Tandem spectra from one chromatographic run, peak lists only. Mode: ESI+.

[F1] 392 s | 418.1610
<pre>
1. 106.066 2
2. 112.112 21
3. 116.048 3
4. 119.087 3
5. 133.100 3
6. 134.060 100
7. 135.061 4
8. 135.068 3
9. 152.068 7
10. 152.075 7
11. 175.112 2
12. 193.123 3
13. 400.320 2
</pre>

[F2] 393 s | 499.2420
<pre>
1. 112.116 76
2. 123.087 53
3. 125.064 56
4. 131.091 53
5. 152.109 69
6. 161.085 44
7. 191.149 50
8. 226.104 61
9. 227.185 66
10. 229.132 40
11. 240.176 40
12. 248.051 58
13. 277.188 55
14. 286.128 55
15. 294.121 40
16. 312.995 100
17. 314.177 53
18. 320.100 47
19. 330.191 44
20. 339.961 48
21. 369.226 50
22. 379.133 98
23. 380.131 47
24. 383.258 47
25. 404.150 56
26. 417.036 44
27. 436.253 45
28. 440.228 58
29. 459.059 87
30. 463.273 45
31. 464.243 45
32. 467.344 58
33. 468.224 66
34. 482.302 95
35. 482.350 47
36. 483.034 55
</pre>

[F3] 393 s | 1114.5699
<pre>
1. 177.140 4
2. 219.128 3
3. 219.160 3
4. 237.162 4
5. 325.111 6
6. 359.186 100
7. 360.182 4
8. 360.195 12
9. 460.400 3
10. 605.347 4
11. 623.350 6
12. 627.810 3
13. 641.360 21
14. 641.378 57
15. 642.366 13
16. 642.390 14
17. 643.928 3
18. 654.420 4
19. 709.233 7
20. 773.393 2
21. 773.418 5
22. 774.430 3
23. 796.313 8
24. 803.404 5
25. 804.392 3
26. 805.097 2
27. 805.321 9
28. 814.324 12
29. 886.462 5
30. 916.314 3
31. 936.468 4
32. 1034.487 4
33. 1037.197 2
34. 1054.306 3
35. 1097.550 2
36. 1114.577 6
</pre>

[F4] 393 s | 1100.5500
<pre>
1. 133.061 1
2. 187.067 1
3. 220.144 1
4. 225.070 1
5. 239.152 1
6. 310.097 1
7. 358.224 1
8. 359.186 3
9. 359.198 2
10. 360.188 1
11. 360.210 2
12. 418.185 1
13. 606.366 1
14. 606.421 1
15. 623.090 2
16. 643.386 1
17. 644.401 1
18. 644.423 1
19. 770.372 1
20. 779.146 1
21. 791.403 1
22. 791.456 1
23. 802.308 1
24. 803.395 1
25. 805.797 1
26. 807.375 1
27. 846.372 1
28. 872.445 1
29. 918.045 1
30. 937.500 1
31. 965.694 1
32. 1067.531 1
33. 1079.461 1
34. 1083.856 1
35. 1083.977 1
36. 1100.539 100
</pre>

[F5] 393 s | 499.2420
<pre>
1. 85.027 48
2. 99.046 62
3. 109.101 60
4. 123.118 84
5. 127.072 64
6. 135.085 45
7. 135.120 62
8. 152.105 84
9. 161.035 69
10. 185.063 41
11. 203.145 59
12. 209.100 45
13. 242.135 66
14. 278.055 76
15. 301.199 57
16. 303.189 47
17. 317.155 67
18. 325.117 50
19. 331.871 93
20. 334.169 90
21. 341.224 64
22. 354.114 100
23. 361.305 47
24. 370.177 45
25. 385.138 48
26. 398.302 55
27. 417.017 67
28. 446.208 43
29. 453.234 47
30. 454.280 43
31. 462.241 45
32. 469.312 66
33. 481.187 59
34. 481.278 66
35. 481.304 66
36. 490.833 45
</pre>

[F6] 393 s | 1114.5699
<pre>
1. 207.144 4
2. 239.166 3
3. 261.162 3
4. 273.233 3
5. 341.173 3
6. 359.187 100
7. 360.192 5
8. 410.813 3
9. 446.169 3
10. 458.168 3
11. 495.177 4
12. 496.492 3
13. 521.302 5
14. 556.625 3
15. 566.270 3
16. 641.353 6
17. 641.376 19
18. 642.361 16
19. 643.348 4
20. 692.651 4
21. 774.407 4
22. 789.178 3
23. 804.389 3
24. 813.826 4
25. 849.715 4
26. 888.433 3
27. 934.531 6
28. 935.467 6
29. 953.470 6
30. 999.653 4
31. 1009.703 3
32. 1043.174 3
33. 1049.348 4
34. 1075.851 3
35. 1084.694 5
36. 1096.902 4
</pre>

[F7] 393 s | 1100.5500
<pre>
1. 151.067 1
2. 177.165 1
3. 249.185 1
4. 360.204 1
5. 361.190 2
6. 388.269 1
7. 467.261 1
8. 537.328 1
9. 552.130 1
10. 568.241 1
11. 636.365 1
12. 652.232 2
13. 694.867 1
14. 736.751 1
15. 746.269 1
16. 761.318 1
17. 766.763 1
18. 767.358 1
19. 774.344 1
20. 864.428 1
21. 917.518 1
22. 921.489 1
23. 924.797 2
24. 927.798 1
25. 937.499 1
26. 984.560 1
27. 1000.839 1
28. 1019.464 1
29. 1032.327 1
30. 1040.333 2
31. 1055.010 1
32. 1055.971 1
33. 1063.370 1
34. 1086.414 1
35. 1092.949 1
36. 1100.534 100
</pre>

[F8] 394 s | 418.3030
<pre>
1. 106.064 3
2. 112.112 100
3. 113.115 6
4. 116.047 2
5. 119.086 5
6. 134.061 67
7. 135.063 9
8. 152.068 7
9. 152.077 10
10. 159.119 2
11. 175.112 3
12. 175.119 4
13. 193.128 3
14. 203.114 4
15. 205.124 7
16. 219.140 2
17. 230.178 2
18. 289.216 9
19. 290.220 4
20. 382.170 3
21. 397.223 4
22. 400.326 3
</pre>

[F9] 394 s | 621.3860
<pre>
1. 104.049 7
2. 105.056 4
3. 133.051 5
4. 133.058 3
5. 134.062 24
6. 135.067 5
7. 151.064 100
8. 152.070 70
9. 185.142 3
10. 302.185 3
11. 442.278 4
12. 464.294 2
13. 532.301 2
14. 586.300 5
15. 603.329 2
16. 603.397 5
17. 604.349 4
18. 605.321 3
19. 605.418 3
20. 621.385 17
</pre>

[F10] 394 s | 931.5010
<pre>
1. 104.050 1
2. 105.060 1
3. 116.053 1
4. 133.051 2
5. 134.060 3
6. 134.068 2
7. 151.063 14
8. 152.069 10
9. 192.155 1
10. 234.106 1
11. 282.103 1
12. 363.247 1
13. 381.161 1
14. 400.299 1
15. 423.158 1
16. 440.327 1
17. 440.348 1
18. 451.329 1
19. 454.174 1
20. 455.241 2
21. 469.306 1
22. 471.171 1
23. 537.804 1
24. 561.329 1
25. 602.202 1
26. 606.159 1
27. 638.364 2
28. 663.380 1
29. 669.405 1
30. 731.473 1
31. 766.205 1
32. 822.726 1
33. 854.271 1
34. 909.254 1
35. 914.302 1
36. 931.495 100
</pre>

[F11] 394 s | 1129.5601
<pre>
1. 485.311 9
2. 532.219 7
3. 547.262 7
4. 567.177 12
5. 588.621 7
6. 639.340 8
7. 646.922 10
8. 671.346 7
9. 687.016 7
10. 703.551 9
11. 736.594 7
12. 762.498 7
13. 788.190 9
14. 794.223 7
15. 810.863 7
16. 819.886 7
17. 897.609 8
18. 921.485 100
19. 921.506 39
20. 922.443 9
21. 922.487 34
22. 923.487 20
23. 955.512 11
24. 1030.830 9
25. 1059.245 9
26. 1067.644 11
27. 1093.000 7
28. 1098.402 8
29. 1107.001 8
30. 1111.642 7
31. 1111.888 8
32. 1112.531 11
33. 1115.479 7
34. 1121.277 8
35. 1123.861 7
36. 1127.523 7
</pre>

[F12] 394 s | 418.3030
<pre>
1. 112.113 100
2. 113.112 4
3. 113.123 12
4. 119.090 11
5. 134.062 81
6. 145.099 5
7. 152.070 15
8. 175.119 3
9. 180.101 4
10. 193.121 3
11. 200.198 4
12. 201.136 6
13. 205.129 9
14. 208.101 3
15. 210.109 7
16. 215.139 3
17. 223.174 4
18. 227.146 3
19. 233.078 3
20. 235.168 4
21. 259.171 4
22. 271.216 3
23. 276.146 4
24. 286.161 4
25. 289.215 10
26. 289.227 4
27. 290.232 4
28. 306.085 3
29. 318.169 6
30. 335.176 4
31. 335.238 3
32. 340.163 4
33. 358.224 5
34. 378.214 4
35. 400.339 7
36. 404.810 5
</pre>

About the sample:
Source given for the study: cover crops
Preparation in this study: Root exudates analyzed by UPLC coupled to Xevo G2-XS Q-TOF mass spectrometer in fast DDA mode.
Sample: material: root exudate
Dataset: CoverCrop RootExudates LCMS/MS DDA
MassIVE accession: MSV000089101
